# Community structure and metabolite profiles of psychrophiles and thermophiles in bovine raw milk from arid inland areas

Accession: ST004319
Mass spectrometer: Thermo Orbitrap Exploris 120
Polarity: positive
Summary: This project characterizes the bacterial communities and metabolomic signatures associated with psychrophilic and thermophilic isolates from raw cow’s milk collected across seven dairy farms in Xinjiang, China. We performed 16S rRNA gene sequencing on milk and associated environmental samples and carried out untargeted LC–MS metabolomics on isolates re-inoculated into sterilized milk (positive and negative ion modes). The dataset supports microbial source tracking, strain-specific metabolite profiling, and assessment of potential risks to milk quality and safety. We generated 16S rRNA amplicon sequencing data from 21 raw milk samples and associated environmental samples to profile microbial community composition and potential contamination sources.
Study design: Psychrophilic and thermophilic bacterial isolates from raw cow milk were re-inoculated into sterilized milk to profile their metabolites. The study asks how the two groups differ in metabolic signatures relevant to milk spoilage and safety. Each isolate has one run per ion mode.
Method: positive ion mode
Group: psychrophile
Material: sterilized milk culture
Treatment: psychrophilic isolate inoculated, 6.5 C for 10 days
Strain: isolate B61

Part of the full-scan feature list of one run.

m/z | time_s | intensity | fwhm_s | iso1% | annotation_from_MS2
232.929 | 41 | 6.9e5 | 2 | - |
255.945 | 41 | 5.9e5 | 2 | - |
119.014 | 41 | 5.8e5 | 3 | - |
102.034 | 41 | 2.6e6 | 3 | - |
129.979 | 41 | 5.9e5 | 3 | - |
271.917 | 41 | 5.3e5 | 3 | - |
111.020 | 41 | 1.0e6 | 2 | - |
197.927 | 41 | 6.3e5 | 3 | - |
199.927 | 42 | 7.5e5 | 3 | - |
402.903 | 43 | 4.9e5 | 1 | - |
224.128 | 43 | 1.5e6 | 7 | - | C12H18NO3+
220.935 | 43 | 1.3e6 | 2 | - |
204.957 | 43 | 9.3e5 | 1 | - |
152.947 | 43 | 6.1e5 | 2 | - |
334.915 | 43 | 5.0e5 | 1 | - |
272.945 | 43 | 3.5e6 | 2 | 14 |
288.922 | 43 | 2.9e6 | 2 | 4 |
408.920 | 43 | 2.1e6 | 1 | 20 |
476.907 | 43 | 1.9e6 | 1 | 17 |
340.932 | 43 | 1.8e6 | 2 | 19 |
544.895 | 43 | 1.6e6 | 1 | 20 |
424.897 | 43 | 1.4e6 | 1 | 9 |
612.882 | 43 | 1.3e6 | 2 | 30 |
680.869 | 43 | 1.3e6 | 1 | 24 |
356.910 | 43 | 1.2e6 | 2 | - |
492.884 | 43 | 1.2e6 | 2 | - |
748.857 | 43 | 1.0e6 | 1 | 25 |
628.859 | 43 | 9.9e5 | 2 | 13 |
560.872 | 43 | 9.6e5 | 2 | - |
816.845 | 43 | 8.6e5 | 2 | 30 |
884.833 | 43 | 8.4e5 | 1 | - |
696.846 | 43 | 8.1e5 | 2 | 17 |
832.821 | 43 | 7.4e5 | 2 | - |
301.141 | 44 | 8.6e5 | 6 | 22 |
764.834 | 44 | 7.9e5 | 2 | 29 |
900.809 | 44 | 7.1e5 | 1 | 23 |
440.870 | 44 | 6.6e5 | 4 | - |
759.854 | 44 | 6.0e5 | 1 | 21 |
827.842 | 44 | 6.0e5 | 1 | 31 |
835.829 | 44 | 5.9e5 | 2 | 27 |
952.820 | 44 | 5.4e5 | 2 | - |
968.797 | 44 | 5.4e5 | 2 | - |
767.842 | 44 | 5.4e5 | 1 | 16 |
801.836 | 44 | 5.4e5 | 2 | - |
793.848 | 44 | 5.2e5 | 1 | 47 |
937.811 | 44 | 5.1e5 | 2 | - |
733.848 | 44 | 5.1e5 | 1 | - |
861.836 | 44 | 4.8e5 | 1 | 51 |
895.830 | 44 | 4.8e5 | 1 | - |
971.804 | 44 | 4.8e5 | 2 | - |
699.854 | 44 | 4.8e5 | 1 | - |
771.353 | 44 | 1.3e6 | 2 | 146 |
839.341 | 44 | 1.2e6 | 2 | - |
903.817 | 44 | 5.3e5 | 2 | - |
226.952 | 44 | 7.2e7 | 3 | 4 |
362.927 | 44 | 2.2e7 | 2 | 6 |
498.902 | 44 | 2.0e7 | 2 | 8 |
702.864 | 44 | 1.8e7 | 2 | 12 |
158.964 | 44 | 1.8e7 | 3 | - |
566.889 | 44 | 1.8e7 | 2 | 9 |
634.877 | 44 | 1.7e7 | 2 | 12 |
770.851 | 44 | 1.6e7 | 2 | 12 |
838.839 | 44 | 1.4e7 | 2 | 15 |
906.827 | 44 | 1.2e7 | 2 | 15 |
974.814 | 44 | 8.7e6 | 2 | 16 |
294.939 | 44 | 5.3e6 | 3 | 5 |
736.857 | 44 | 5.2e6 | 2 | 13 |
804.845 | 44 | 4.6e6 | 2 | 14 |
872.833 | 44 | 4.1e6 | 2 | 14 |
940.821 | 44 | 3.5e6 | 2 | 15 |
668.870 | 44 | 3.4e6 | 2 | 11 |
805.347 | 44 | 1.5e6 | 2 | 7 |
941.322 | 44 | 1.3e6 | 2 | - |
873.335 | 44 | 1.2e6 | 2 | - |
737.359 | 44 | 1.2e6 | 2 | 56 |
907.328 | 44 | 1.2e6 | 2 | 144 |
669.372 | 44 | 1.1e6 | 2 | - |
847.328 | 44 | 9.9e5 | 2 | 61 |
600.883 | 44 | 9.5e5 | 2 | - |
703.365 | 44 | 9.4e5 | 2 | - |
949.310 | 44 | 7.6e5 | 2 | 82 |
745.346 | 44 | 7.5e5 | 2 | 73 |
100.760 | 44 | 5.0e5 | 2 | - |
430.914 | 44 | 2.7e7 | 2 | 7 |
786.825 | 44 | 3.6e6 | 2 | 17 |
854.813 | 44 | 3.5e6 | 2 | 19 |
914.814 | 44 | 3.1e6 | 2 | 24 |
778.838 | 44 | 3.1e6 | 2 | 18 |
880.820 | 44 | 3.0e6 | 2 | 22 |
812.832 | 44 | 3.0e6 | 2 | 24 |
948.808 | 44 | 2.4e6 | 2 | 26 |
982.801 | 44 | 2.2e6 | 2 | 23 |
820.820 | 44 | 1.2e6 | 2 | 26 |
975.317 | 44 | 1.1e6 | 2 | 119 |
106.951 | 44 | 1.0e6 | 2 | - |
813.334 | 44 | 9.6e5 | 2 | 74 |
915.316 | 44 | 7.5e5 | 2 | 100 |
983.304 | 44 | 7.2e5 | 2 | 72 |
821.322 | 44 | 5.1e5 | 1 | 65 |
242.926 | 45 | 1.1e7 | 2 | 4 |
446.888 | 45 | 5.5e6 | 2 | 7 |
378.901 | 45 | 4.7e6 | 2 | 5 |
514.876 | 45 | 3.9e6 | 2 | 7 |
718.838 | 45 | 3.9e6 | 2 | 15 |
582.863 | 45 | 3.5e6 | 2 | 10 |
650.851 | 45 | 3.5e6 | 2 | 11 |
846.826 | 45 | 3.2e6 | 2 | 19 |
744.844 | 45 | 2.9e6 | 2 | 19 |
922.801 | 45 | 2.8e6 | 2 | 26 |
710.851 | 45 | 2.5e6 | 2 | 20 |
990.789 | 45 | 2.1e6 | 2 | 24 |
676.857 | 45 | 1.8e6 | 2 | 18 |
310.913 | 45 | 1.7e6 | 2 | - |
174.938 | 45 | 1.5e6 | 2 | - |
888.807 | 45 | 1.3e6 | 2 | 20 |
956.795 | 45 | 1.2e6 | 2 | 24 |
881.321 | 45 | 1.1e6 | 2 | 58 |
752.832 | 45 | 1.1e6 | 2 | 22 |
642.864 | 45 | 1.0e6 | 2 | 16 |
779.340 | 45 | 7.5e5 | 2 | 74 |
711.352 | 45 | 5.3e5 | 2 | 94 |
684.845 | 45 | 4.9e5 | 2 | 59 |
530.849 | 45 | 4.9e5 | 2 | - |
889.310 | 45 | 4.8e5 | 2 | 57 |
258.900 | 45 | 6.2e5 | 2 | - |
462.862 | 45 | 5.2e5 | 2 | - |
828.806 | 45 | 5.1e5 | 2 | 27 |
734.812 | 45 | 4.7e5 | 2 | - |
508.857 | 45 | 5.7e5 | 4 | - |
304.895 | 46 | 1.1e6 | 4 | 8 |
106.086 | 46 | 7.3e5 | 3 | - | C4H12NO2+
372.882 | 46 | 5.4e5 | 4 | - |
167.074 | 46 | 3.9e6 | 3 | 7 |
134.118 | 46 | 1.2e6 | 3 | - | C6H16NO2+
253.910 | 46 | 5.7e5 | 4 | - |
569.069 | 47 | 9.5e5 | 2 | 18 |
637.056 | 47 | 5.5e5 | 2 | 17 |
433.093 | 47 | 4.7e6 | 2 | 15 |
113.964 | 47 | 1.0e6 | 2 | - |
501.081 | 47 | 9.8e5 | 2 | 16 |
449.068 | 47 | 5.0e5 | 2 | 17 |
527.159 | 47 | 2.5e6 | 2 | 21 |
141.959 | 47 | 9.0e5 | 3 | 4 |
118.086 | 47 | 6.8e5 | 2 | - |
365.106 | 48 | 5.7e7 | 2 | 14 |
381.080 | 48 | 3.3e6 | 2 | 15 |
186.956 | 48 | 1.0e6 | 3 | 4 |
775.210 | 48 | 7.1e5 | 2 | 35 |
707.222 | 48 | 3.5e6 | 2 | 28 |
140.068 | 48 | 3.2e6 | 1 | 5 |
370.083 | 48 | 2.8e6 | 2 | 30 |
442.041 | 48 | 1.7e6 | 2 | - |
738.152 | 48 | 1.4e6 | 2 | 57 |
443.048 | 48 | 1.4e6 | 2 | 15 |
203.564 | 48 | 1.1e6 | 2 | 24 |
211.552 | 48 | 1.1e6 | 2 | 19 |
156.042 | 48 | 9.6e5 | 3 | 5 |
541.142 | 48 | 7.4e5 | 2 | 62 |
354.109 | 48 | 7.3e5 | 2 | 37 |
176.972 | 48 | 6.2e5 | 3 | - |
290.085 | 48 | 5.7e5 | 2 | 12 |
221.536 | 48 | 4.8e5 | 2 | 20 |
360.151 | 48 | 7.1e6 | 2 | 16 |
158.961 | 48 | 3.6e6 | 2 | 4 |
219.539 | 48 | 2.5e6 | 2 | 19 |
396.035 | 48 | 2.0e6 | 2 | 29 |
325.113 | 48 | 2.0e6 | 2 | 14 |
220.539 | 48 | 1.2e6 | 2 | 16 |
371.084 | 48 | 1.1e6 | 2 | 37 |
362.098 | 48 | 8.0e5 | 2 | 28 |
437.062 | 48 | 7.5e5 | 2 | 15 |
145.050 | 48 | 6.4e5 | 2 | - |
685.240 | 48 | 5.9e5 | 2 | 33 |
182.985 | 48 | 5.6e5 | 3 | - |
111.020 | 48 | 5.5e5 | 3 | - |
148.977 | 48 | 5.3e5 | 3 | - |
113.964 | 48 | 1.3e6 | 1 | - |
159.077 | 48 | 1.0e6 | 1 | 4 |
130.967 | 48 | 5.4e5 | 3 | - |
114.972 | 48 | 5.2e5 | 3 | - |
118.086 | 49 | 5.3e6 | 2 | 5 |
423.065 | 49 | 2.0e6 | 1 | 13 |
433.020 | 49 | 1.5e6 | 1 | 11 |
765.181 | 49 | 5.7e5 | 1 | 30 |
144.102 | 50 | 6.3e5 | 2 | 8 | C7H14NO2+
192.160 | 52 | 7.4e5 | 2 | 8 | Triisopropanolamine, C9H21NO3 [M+H]+
202.180 | 52 | 5.9e7 | 3 | 11 |
246.207 | 52 | 3.8e6 | 2 | 13 | C13H28NO3+
243.183 | 52 | 2.4e6 | 2 | 26 |
221.170 | 52 | 8.7e5 | 2 | 26 |
158.154 | 53 | 1.5e6 | 3 | 11 |
131.930 | 53 | 5.7e5 | 11 | 4 |
172.957 | 54 | 1.6e6 | 11 | 4 |
141.959 | 59 | 8.7e5 | 2 | - |
111.020 | 59 | 5.8e5 | 3 | - |
118.086 | 60 | 7.7e5 | 6 | - |
172.977 | 61 | 3.7e6 | 13 | 3 |
141.959 | 61 | 1.1e6 | 2 | - |
110.020 | 61 | 6.4e5 | 6 | - |
182.029 | 62 | 7.4e5 | 7 | 5 |
